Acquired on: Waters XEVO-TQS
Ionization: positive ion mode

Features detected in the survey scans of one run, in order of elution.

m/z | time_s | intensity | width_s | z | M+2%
766.444 | 923 | 2.5e6 | 25 | - | -
807.728 | 923 | 2.5e6 | 28 | - | -
807.792 | 923 | 2.4e6 | 28 | - | -
794.670 | 923 | 2.3e6 | 13 | - | -
826.737 | 923 | 2.2e6 | 22 | - | -
793.646 | 923 | 2.1e6 | 25 | - | -
756.843 | 923 | 2.0e6 | 35 | - | -
781.357 | 926 | 4.0e6 | 28 | - | -
781.165 | 926 | 3.7e6 | 28 | - | -
807.600 | 926 | 3.7e6 | 13 | - | -
809.264 | 926 | 3.7e6 | 44 | - | -
807.024 | 926 | 3.6e6 | 22 | - | -
807.472 | 926 | 3.6e6 | 19 | - | -
807.536 | 926 | 3.4e6 | 19 | - | -
768.108 | 926 | 3.4e6 | 63 | - | -
754.090 | 926 | 3.2e6 | 28 | - | -
807.216 | 926 | 3.0e6 | 25 | - | -
793.454 | 926 | 2.9e6 | 28 | - | -
766.892 | 926 | 2.9e6 | 25 | - | -
766.508 | 926 | 2.9e6 | 19 | - | -
793.006 | 926 | 2.9e6 | 16 | - | -
809.584 | 926 | 2.8e6 | 47 | - | -
820.913 | 926 | 2.7e6 | 32 | - | -
740.137 | 926 | 2.7e6 | 22 | - | -
740.457 | 926 | 2.6e6 | 13 | - | -
792.430 | 926 | 2.0e6 | 22 | - | -
809.392 | 929 | 3.8e6 | 41 | - | -
781.613 | 929 | 3.2e6 | 35 | - | -
807.088 | 929 | 3.2e6 | 25 | - | -
826.418 | 929 | 3.1e6 | 35 | - | -
754.474 | 929 | 2.6e6 | 54 | - | -
780.205 | 929 | 2.6e6 | 32 | - | -
766.188 | 929 | 2.4e6 | 44 | - | -
812.656 | 929 | 2.1e6 | 44 | - | -
305.308 | 936 | 2.4e6 | 22 | - | -
836.530 | 942 | 2.9e6 | 19 | - | -
550.544 | 945 | 5.9e6 | 41 | - | -
550.480 | 945 | 5.7e6 | 51 | - | -
617.946 | 945 | 4.9e6 | 19 | - | -
845.555 | 945 | 3.6e6 | 16 | - | -
